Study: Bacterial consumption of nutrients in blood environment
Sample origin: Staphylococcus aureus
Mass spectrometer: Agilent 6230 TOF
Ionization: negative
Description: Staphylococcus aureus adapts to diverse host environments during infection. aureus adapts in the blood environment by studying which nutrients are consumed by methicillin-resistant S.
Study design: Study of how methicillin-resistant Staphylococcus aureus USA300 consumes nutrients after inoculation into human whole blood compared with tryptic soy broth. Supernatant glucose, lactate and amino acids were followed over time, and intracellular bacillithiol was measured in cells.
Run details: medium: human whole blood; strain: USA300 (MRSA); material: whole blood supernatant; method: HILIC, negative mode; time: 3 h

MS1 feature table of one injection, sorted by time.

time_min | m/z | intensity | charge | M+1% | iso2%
2.64 | 225.058 | 2.1e4 | - | - | -
2.64 | 716.985 | 1.9e4 | - | - | -
2.64 | 841.999 | 1.9e4 | - | - | -
2.64 | 422.165 | 1.7e4 | - | - | -
2.64 | 348.997 | 9.5e3 | - | - | -
2.64 | 445.978 | 8.3e3 | - | - | -
2.64 | 1064.994 | 8.2e3 | - | - | -
2.64 | 299.968 | 8.2e3 | - | - | -
2.64 | 1016.011 | 7.0e3 | - | - | -
2.65 | 722.041 | 3.6e4 | 1 | 25 | 24
2.65 | 619.008 | 3.5e4 | 1 | 15 | 19
2.65 | 187.003 | 3.2e4 | - | - | -
2.65 | 695.003 | 3.0e4 | 1 | 26 | 24
2.65 | 624.064 | 2.9e4 | 1 | 23 | 32
2.65 | 304.069 | 2.7e4 | - | - | -
2.65 | 847.056 | 2.2e4 | 1 | 26 | 34
2.65 | 744.021 | 1.9e4 | 1 | 36 | 30
2.65 | 749.080 | 1.9e4 | 1 | 27 | 35
2.65 | 79.957 | 1.9e4 | - | - | -
2.65 | 945.033 | 1.5e4 | 1 | 34 | 38
2.65 | 1045.011 | 1.4e4 | - | - | -
2.65 | 869.036 | 1.4e4 | - | - | -
2.65 | 396.020 | 1.0e4 | - | - | -
2.65 | 874.093 | 1.0e4 | - | - | -
2.65 | 771.055 | 9.5e3 | - | - | -
2.65 | 994.050 | 8.2e3 | - | - | -
2.65 | 896.074 | 7.2e3 | - | - | -
2.65 | 273.006 | 6.9e3 | - | - | -
2.65 | 1070.052 | 6.3e3 | - | - | -
2.67 | 521.030 | 1.7e4 | - | - | -
2.67 | 646.043 | 1.3e4 | - | - | -
2.67 | 1092.044 | 1.1e4 | - | - | -
2.67 | 972.073 | 7.8e3 | - | - | -
2.67 | 286.977 | 7.3e3 | - | - | -
2.67 | 495.991 | 6.6e3 | - | - | -
2.67 | 918.005 | 6.2e3 | - | - | -
2.69 | 493.994 | 3.3e4 | - | - | -
2.69 | 237.991 | 2.4e4 | - | - | -
2.69 | 368.981 | 2.0e4 | - | - | -
2.69 | 591.139 | 1.4e4 | - | - | -
2.69 | 464.213 | 1.3e4 | - | - | -
2.69 | 939.980 | 1.1e4 | - | - | -
2.69 | 640.989 | 9.5e3 | - | - | -
2.69 | 863.984 | 8.7e3 | - | - | -
2.69 | 766.000 | 8.6e3 | - | - | -
2.69 | 988.998 | 7.4e3 | - | - | -
2.69 | 293.038 | 7.0e3 | - | - | -
2.69 | 891.013 | 6.5e3 | - | - | -
2.70 | 591.970 | 2.6e4 | - | - | -
2.70 | 467.132 | 1.5e4 | - | - | -
2.70 | 294.011 | 1.1e4 | - | - | -
2.70 | 577.286 | 8.4e3 | - | - | -
2.70 | 515.976 | 8.3e3 | - | - | -
2.70 | 738.967 | 8.1e3 | - | - | -
2.70 | 348.003 | 6.7e3 | - | - | -
2.70 | 961.967 | 6.6e3 | - | - | -
2.70 | 297.974 | 6.5e3 | - | - | -
2.72 | 249.963 | 1.4e4 | - | - | -
2.72 | 787.943 | 6.5e3 | - | - | -
2.74 | 476.275 | 2.1e4 | - | - | -
2.74 | 242.050 | 1.2e4 | - | - | -
2.74 | 387.113 | 1.1e4 | - | - | -
2.74 | 613.952 | 9.9e3 | - | - | -
2.74 | 711.931 | 8.3e3 | - | - | -
2.74 | 464.310 | 7.9e3 | - | - | -
2.74 | 390.958 | 7.6e3 | - | - | -
2.74 | 235.995 | 7.4e3 | - | - | -
2.75 | 653.290 | 2.8e4 | - | - | -
2.75 | 243.965 | 2.3e4 | - | - | -
2.75 | 639.295 | 2.0e4 | 1 | 41 | 48
2.75 | 586.915 | 1.3e4 | - | - | -
2.75 | 684.893 | 1.1e4 | - | - | -
2.75 | 181.967 | 1.0e4 | - | - | -
2.75 | 378.090 | 7.4e3 | - | - | -
2.77 | 341.942 | 2.6e4 | - | - | -
2.77 | 439.918 | 1.8e4 | - | - | -
2.77 | 477.239 | 8.6e3 | - | - | -
2.77 | 404.107 | 8.1e3 | - | - | -
2.77 | 126.992 | 6.7e3 | - | - | -
2.77 | 129.021 | 6.2e3 | - | - | -
2.79 | 439.087 | 3.4e4 | 1 | 18 | -
2.79 | 537.897 | 1.6e4 | - | - | -
2.79 | 657.856 | 1.2e4 | - | - | -
2.79 | 559.877 | 1.0e4 | - | - | -
2.79 | 461.901 | 9.8e3 | - | - | -
2.79 | 483.172 | 9.6e3 | - | - | -
2.79 | 363.927 | 8.2e3 | - | - | -
2.79 | 626.293 | 6.7e3 | - | - | -
2.79 | 770.363 | 6.5e3 | - | - | -
2.79 | 773.506 | 6.5e3 | - | - | -
2.79 | 296.044 | 6.2e3 | - | - | -
2.80 | 390.870 | 1.6e4 | 1 | 33 | -
2.80 | 654.296 | 1.1e4 | - | - | -
2.80 | 146.954 | 1.1e4 | - | - | -
2.80 | 542.154 | 9.2e3 | - | - | -
2.80 | 235.989 | 8.7e3 | - | - | -
2.80 | 799.530 | 8.0e3 | - | - | -
2.80 | 573.239 | 7.5e3 | - | - | -
2.80 | 575.248 | 7.1e3 | - | - | -
2.80 | 533.209 | 7.0e3 | - | - | -
